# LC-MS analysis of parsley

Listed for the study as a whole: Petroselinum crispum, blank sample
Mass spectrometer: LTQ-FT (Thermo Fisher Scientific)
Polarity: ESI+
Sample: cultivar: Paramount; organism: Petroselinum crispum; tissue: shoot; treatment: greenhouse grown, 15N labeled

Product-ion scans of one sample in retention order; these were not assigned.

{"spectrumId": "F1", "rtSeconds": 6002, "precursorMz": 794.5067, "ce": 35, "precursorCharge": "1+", "mz": [281.144, 365.268, 391.133, 407.395, 487.336, 499.507, 514.877, 517.376, 521.486, 529.409, 542.508, 576.650, 579.228, 583.578, 591.152, 597.406, 615.240, 630.367, 633.166, 651.478, 661.351, 678.986, 706.451, 734.664, 741.252, 758.717, 759.425, 762.603, 775.280, 776.092, 777.066], "intensity": [30, 31, 35, 27, 25, 53, 63, 181, 68, 24, 30, 21, 48, 21, 28, 999, 26, 25, 25, 36, 144, 43, 29, 42, 101, 70, 133, 29, 81, 36, 75]}

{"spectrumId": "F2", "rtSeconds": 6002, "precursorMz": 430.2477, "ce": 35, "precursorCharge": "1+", "mz": [133.174, 148.090, 156.947, 159.188, 164.074, 181.059, 202.935, 229.146, 241.008, 247.140, 259.176, 274.259, 289.137, 298.141, 305.360, 312.202, 322.224, 337.068, 341.916, 372.267, 387.107, 388.318, 394.319, 397.151, 411.753, 412.457, 416.705], "intensity": [64, 50, 66, 186, 45, 122, 79, 55, 60, 59, 166, 87, 50, 95, 118, 79, 47, 110, 999, 64, 154, 79, 146, 183, 396, 282, 69]}

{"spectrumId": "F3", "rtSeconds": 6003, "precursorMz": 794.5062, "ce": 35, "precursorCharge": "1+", "mz": [267.204, 281.061, 291.332, 307.239, 377.167, 378.278, 380.018, 499.383, 517.336, 522.356, 527.281, 541.534, 562.879, 579.386, 593.260, 597.387, 598.031, 607.566, 615.303, 621.224, 641.800, 648.005, 660.243, 661.352, 734.824, 740.163, 741.396, 747.745, 758.591, 759.447, 775.449, 776.984], "intensity": [27, 29, 27, 98, 24, 36, 27, 52, 144, 44, 30, 20, 23, 83, 39, 999, 23, 29, 22, 23, 36, 34, 22, 115, 30, 39, 140, 36, 103, 245, 42, 60]}

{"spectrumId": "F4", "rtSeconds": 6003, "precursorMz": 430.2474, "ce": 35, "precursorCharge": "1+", "mz": [171.061, 233.214, 247.088, 289.337, 312.879, 317.265, 318.247, 328.309, 340.750, 342.207, 346.187, 371.446, 373.341, 387.479, 402.392, 412.704], "intensity": [209, 182, 121, 119, 303, 281, 247, 144, 401, 999, 403, 234, 434, 215, 293, 208]}

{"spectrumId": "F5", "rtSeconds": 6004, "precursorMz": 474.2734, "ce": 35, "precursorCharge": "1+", "mz": [188.931, 191.171, 272.235, 277.020, 278.024, 279.073, 309.941, 310.991, 351.260, 365.150, 366.211, 367.007, 368.067, 368.818, 417.451, 419.981, 438.728, 439.827, 440.834, 457.226, 460.122], "intensity": [54, 22, 25, 999, 417, 668, 20, 59, 25, 27, 56, 203, 250, 347, 21, 40, 28, 76, 493, 235, 24]}

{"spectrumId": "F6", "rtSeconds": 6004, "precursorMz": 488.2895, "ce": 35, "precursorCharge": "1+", "mz": [189.116, 276.998, 309.038, 366.902, 439.004], "intensity": [305, 999, 53, 34, 48]}

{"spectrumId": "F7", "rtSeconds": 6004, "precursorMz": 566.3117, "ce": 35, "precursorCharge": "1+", "mz": [235.108, 239.076, 252.831, 271.044, 272.094, 281.333, 299.191, 310.299, 330.382, 343.067, 344.100, 377.133, 378.127, 389.406, 392.358, 393.266, 403.011, 405.348, 409.219, 433.388, 434.156, 443.393, 471.578, 477.107, 491.383, 503.516, 505.301, 506.403, 507.326, 529.010, 530.879, 535.509, 536.468, 547.407, 548.495, 549.223], "intensity": [65, 46, 62, 622, 999, 84, 94, 151, 54, 72, 47, 37, 34, 41, 38, 42, 87, 53, 39, 229, 482, 51, 48, 60, 52, 36, 59, 172, 100, 36, 156, 81, 62, 255, 404, 169]}

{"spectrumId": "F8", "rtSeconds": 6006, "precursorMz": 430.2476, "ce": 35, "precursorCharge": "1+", "mz": [133.930, 198.055, 233.144, 244.007, 261.324, 298.355, 312.924, 322.999, 327.103, 342.213, 394.149, 410.324, 411.436], "intensity": [21, 36, 250, 23, 38, 35, 46, 999, 56, 81, 37, 21, 65]}

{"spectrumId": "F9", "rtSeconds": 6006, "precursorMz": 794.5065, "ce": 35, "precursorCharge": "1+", "mz": [301.374, 321.959, 333.690, 363.684, 377.257, 389.069, 409.349, 451.531, 484.426, 493.248, 495.288, 531.771, 553.125, 573.243, 577.237, 579.515, 595.343, 597.354, 598.456, 605.270, 615.222, 633.246, 637.385, 644.385, 653.305, 662.729, 673.098, 683.519, 721.453, 722.388, 735.454, 742.468, 751.616, 759.312, 763.232, 777.472], "intensity": [333, 187, 182, 449, 204, 301, 226, 173, 179, 427, 627, 397, 210, 195, 195, 731, 332, 447, 699, 408, 350, 291, 586, 260, 302, 408, 169, 515, 340, 184, 410, 248, 553, 187, 999, 784]}

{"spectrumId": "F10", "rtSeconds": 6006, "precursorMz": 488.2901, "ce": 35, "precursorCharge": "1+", "mz": [147.091, 189.067, 277.047, 309.087, 366.653, 438.888], "intensity": [22, 296, 999, 50, 34, 63]}

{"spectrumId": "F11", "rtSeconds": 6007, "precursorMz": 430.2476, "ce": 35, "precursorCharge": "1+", "mz": [135.019, 169.140, 211.195, 214.837, 219.154, 236.236, 244.873, 254.775, 260.946, 263.220, 275.984, 296.230, 304.350, 311.194, 319.125, 322.141, 324.029, 325.203, 329.378, 333.224, 340.255, 342.152, 343.301, 352.338, 355.364, 361.103, 373.149, 375.338, 386.693, 398.358, 403.709, 405.979, 411.691, 413.402, 417.296, 428.364], "intensity": [54, 235, 123, 70, 62, 104, 39, 72, 66, 231, 77, 72, 60, 125, 93, 56, 60, 167, 112, 253, 123, 47, 215, 81, 47, 50, 57, 205, 47, 54, 92, 101, 56, 999, 58, 86]}

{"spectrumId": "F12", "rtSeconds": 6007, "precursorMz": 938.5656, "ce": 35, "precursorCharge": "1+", "mz": [417.299, 418.053, 430.526, 431.402, 435.448, 436.215, 528.187, 533.629, 623.555, 648.724, 650.458, 661.901, 669.045, 686.107, 918.519], "intensity": [665, 135, 487, 708, 999, 200, 239, 190, 323, 460, 161, 191, 222, 585, 485]}
